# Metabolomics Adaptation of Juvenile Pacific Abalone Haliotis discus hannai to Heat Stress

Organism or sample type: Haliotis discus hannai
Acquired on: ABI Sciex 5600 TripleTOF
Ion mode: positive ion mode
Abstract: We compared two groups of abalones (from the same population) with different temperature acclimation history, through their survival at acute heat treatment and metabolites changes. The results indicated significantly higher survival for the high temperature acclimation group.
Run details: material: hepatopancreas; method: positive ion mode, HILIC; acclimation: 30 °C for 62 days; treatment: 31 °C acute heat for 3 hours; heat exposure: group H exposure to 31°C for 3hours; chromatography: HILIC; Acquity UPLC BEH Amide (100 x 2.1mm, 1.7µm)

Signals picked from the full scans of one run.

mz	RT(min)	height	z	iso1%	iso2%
848.716	5.52	2.2e3	-	-	-
208.937	5.52	2.1e3	-	-	-
813.774	5.52	2.0e3	-	-	-
870.698	5.52	2.0e3	-	-	-
81.044	5.52	2.0e3	-	-	-
1094.737	5.52	1.9e3	-	-	-
988.774	5.52	1.9e3	-	-	-
966.792	5.52	1.8e3	-	-	-
964.815	5.52	1.8e3	-	-	-
1012.736	5.52	1.7e3	-	-	-
486.862	5.53	1.7e4	-	-	-
570.843	5.53	1.4e4	-	-	-
424.862	5.53	1.4e4	-	-	-
464.881	5.53	1.1e4	-	-	-
252.927	5.53	1.0e4	-	-	-
380.872	5.53	1.0e4	-	-	-
296.916	5.53	9.8e3	-	-	-
654.826	5.53	9.1e3	1	13	-
414.040	5.53	7.7e3	-	-	-
592.825	5.53	7.6e3	-	-	-
632.844	5.53	7.1e3	-	-	-
716.824	5.53	6.9e3	-	-	-
676.809	5.53	6.7e3	-	-	-
548.862	5.53	6.3e3	-	-	-
738.809	5.53	5.5e3	-	-	-
212.934	5.53	5.1e3	-	-	-
351.995	5.53	4.8e3	-	-	-
800.808	5.53	4.8e3	-	-	-
268.014	5.53	3.9e3	-	-	-
990.757	5.53	3.3e3	-	-	-
436.019	5.53	3.1e3	-	-	-
696.816	5.53	3.1e3	-	-	-
968.773	5.53	3.0e3	-	-	-
1052.754	5.53	2.6e3	-	-	-
1074.735	5.53	2.6e3	-	-	-
1156.739	5.53	2.5e3	-	-	-
844.773	5.53	2.4e3	-	-	-
833.783	5.53	2.3e3	-	-	-
1136.734	5.53	2.3e3	-	-	-
1158.716	5.53	2.2e3	-	-	-
875.772	5.53	2.1e3	-	-	-
853.790	5.53	2.0e3	-	-	-
948.762	5.53	1.8e3	-	-	-
905.790	5.53	1.8e3	-	-	-
1032.745	5.53	1.7e3	-	-	-
354.018	5.54	4.7e3	-	-	-
437.999	5.54	2.9e3	-	-	-
263.987	5.54	2.6e3	-	-	-
727.819	5.54	1.9e3	-	-	-
520.003	5.54	1.9e3	-	-	-
141.984	5.54	1.7e3	-	-	-
253.152	5.56	8.7e3	1	13	-
263.072	5.56	5.4e3	-	-	-
125.020	5.56	5.3e3	-	-	-
323.217	5.57	5.1e3	-	-	-
274.034	5.57	4.4e3	-	-	-
292.045	5.57	4.2e3	-	-	-
161.621	5.58	9.6e3	-	-	-
170.116	5.58	7.5e3	-	-	-
74.059	5.58	5.5e3	-	-	-
273.166	5.58	3.0e3	-	-	-
60.080	5.58	2.1e3	-	-	-
367.148	5.59	4.6e3	1	26	-
389.130	5.59	3.5e3	-	-	-
479.319	5.59	1.7e3	-	-	-
249.156	5.60	1.8e4	1	16	-
237.156	5.60	1.7e4	-	-	-
734.464	5.60	3.3e3	1	19	-
538.162	5.60	3.1e3	-	-	-
491.317	5.60	3.1e3	-	-	-
508.315	5.60	2.8e3	-	-	-
758.216	5.60	2.0e3	1	45	-
188.138	5.60	1.9e3	-	-	-
189.122	5.61	1.0e4	-	-	-
220.103	5.61	7.7e3	-	-	-
431.050	5.61	7.1e3	-	-	-
154.132	5.61	5.6e3	-	-	-
507.312	5.61	4.7e3	-	-	-
353.072	5.61	4.1e3	-	-	-
87.042	5.61	2.0e3	-	-	-
218.112	5.61	2.0e3	-	-	-
280.161	5.62	9.9e3	-	-	-
207.034	5.62	8.1e3	-	-	-
120.064	5.62	6.4e3	-	-	-
294.177	5.62	5.5e3	-	-	-
140.067	5.62	5.3e3	-	-	-
86.060	5.62	4.1e3	-	-	-
251.135	5.62	3.7e3	-	-	-
428.224	5.62	3.5e3	-	-	-
298.082	5.62	2.7e3	-	-	-
409.239	5.62	2.7e3	-	-	-
463.324	5.62	1.9e3	1	46	-
82.945	5.62	1.8e3	-	-	-
274.186	5.63	1.4e4	-	-	-
230.123	5.63	1.1e4	-	-	-
394.228	5.63	8.8e3	1	25	-
217.105	5.63	5.7e3	-	-	-
380.213	5.63	5.1e3	-	-	-
244.200	5.63	4.8e3	-	-	-
501.260	5.63	2.6e3	1	48	-
261.179	5.63	2.5e3	-	-	-
206.088	5.63	2.0e3	-	-	-
371.097	5.63	2.0e3	-	-	-
468.116	5.63	1.9e3	-	-	-
470.367	5.63	1.8e3	-	-	-
433.029	5.64	8.3e3	1	15	-
354.174	5.64	6.3e3	1	28	-
237.009	5.64	3.6e3	-	-	-
338.072	5.64	3.3e3	-	-	-
707.872	5.64	3.3e3	2	74	-
607.366	5.64	3.0e3	-	-	-
105.069	5.64	2.9e3	-	-	-
490.232	5.64	2.9e3	-	-	-
475.075	5.64	2.7e3	-	-	-
585.381	5.64	2.7e3	-	-	-
657.104	5.64	2.5e3	-	-	-
739.323	5.64	2.2e3	-	-	-
326.072	5.64	2.0e3	-	-	-
446.134	5.65	7.6e3	-	-	-
621.378	5.65	7.0e3	1	39	-
209.163	5.65	5.5e3	-	-	-
599.399	5.65	5.3e3	1	43	-
355.049	5.65	4.4e3	-	-	-
407.033	5.65	3.5e3	-	-	-
143.080	5.65	3.2e3	-	-	-
449.078	5.65	3.1e3	-	-	-
471.312	5.65	2.4e3	-	-	-
573.261	5.65	2.2e3	-	-	-
285.687	5.65	1.8e3	-	-	-
129.065	5.66	1.9e4	-	-	-
83.059	5.66	7.1e3	-	-	-
184.026	5.66	3.2e3	-	-	-
311.046	5.68	1.9e4	1	11	-
508.295	5.68	1.8e4	1	28	-
200.047	5.68	5.9e3	-	-	-
352.041	5.68	4.4e3	-	-	-
367.011	5.68	3.8e3	-	-	-
219.132	5.68	3.5e3	-	-	-
780.348	5.68	2.9e3	-	-	-
416.210	5.68	2.7e3	-	-	-
531.372	5.68	2.6e3	-	-	-
173.102	5.68	2.5e3	-	-	-
551.276	5.68	1.9e3	-	-	-
221.050	5.69	1.8e4	-	-	-
117.065	5.69	1.7e4	-	-	-
263.072	5.69	1.5e4	-	-	-
344.083	5.69	1.4e4	1	17	9
157.096	5.69	1.1e4	-	-	-
70.065	5.69	1.0e4	-	-	-
130.096	5.69	8.5e3	-	-	-
127.097	5.69	7.9e3	-	-	-
267.129	5.69	7.2e3	-	-	-
298.175	5.69	7.1e3	-	-	-
255.170	5.69	6.8e3	-	-	-
175.117	5.69	6.6e3	-	-	-
285.186	5.69	6.4e3	-	-	-
203.101	5.69	4.5e3	-	-	-
745.271	5.69	4.1e3	1	37	-
407.227	5.69	3.5e3	1	22	-
617.083	5.69	3.2e3	-	-	-
222.133	5.69	3.2e3	-	-	-
226.142	5.69	3.1e3	-	-	-
656.320	5.69	3.1e3	-	-	-
430.265	5.69	2.7e3	-	-	-
293.107	5.69	2.6e3	-	-	-
239.099	5.69	2.6e3	-	-	-
171.148	5.69	2.4e3	-	-	-
359.234	5.69	2.4e3	-	-	-
337.095	5.69	2.1e3	-	-	-
442.326	5.69	2.0e3	-	-	-
106.077	5.69	2.0e3	-	-	-
335.093	5.69	1.7e3	-	-	-
288.074	5.70	2.0e4	1	17	-
174.086	5.70	1.6e4	-	-	-
261.143	5.70	1.0e4	1	17	-
552.236	5.70	5.3e3	1	32	-
574.220	5.70	4.6e3	1	33	-
433.228	5.70	3.8e3	1	30	-
76.038	5.70	3.3e3	-	-	-
449.230	5.70	2.7e3	-	-	-
283.125	5.70	2.2e3	-	-	-
322.187	5.70	1.9e3	-	-	-
80.049	5.70	1.8e3	-	-	-
176.101	5.71	1.2e4	-	-	-
494.279	5.71	8.4e3	1	23	-
335.996	5.71	5.9e3	-	-	-
126.021	5.71	4.8e3	-	-	-
332.190	5.71	4.5e3	-	-	-
168.062	5.71	3.4e3	-	-	-
411.188	5.71	3.1e3	1	38	-
355.222	5.71	2.9e3	-	-	-
341.133	5.71	2.1e3	-	-	-
269.025	5.71	2.0e3	-	-	-
399.197	5.71	2.0e3	-	-	-
109.074	5.71	1.8e3	-	-	-
160.095	5.71	1.7e3	-	-	-
410.226	5.71	1.7e3	-	-	-
169.985	5.72	3.5e3	-	-	-
326.105	5.72	2.5e3	-	-	-
306.159	5.72	2.2e3	-	-	-
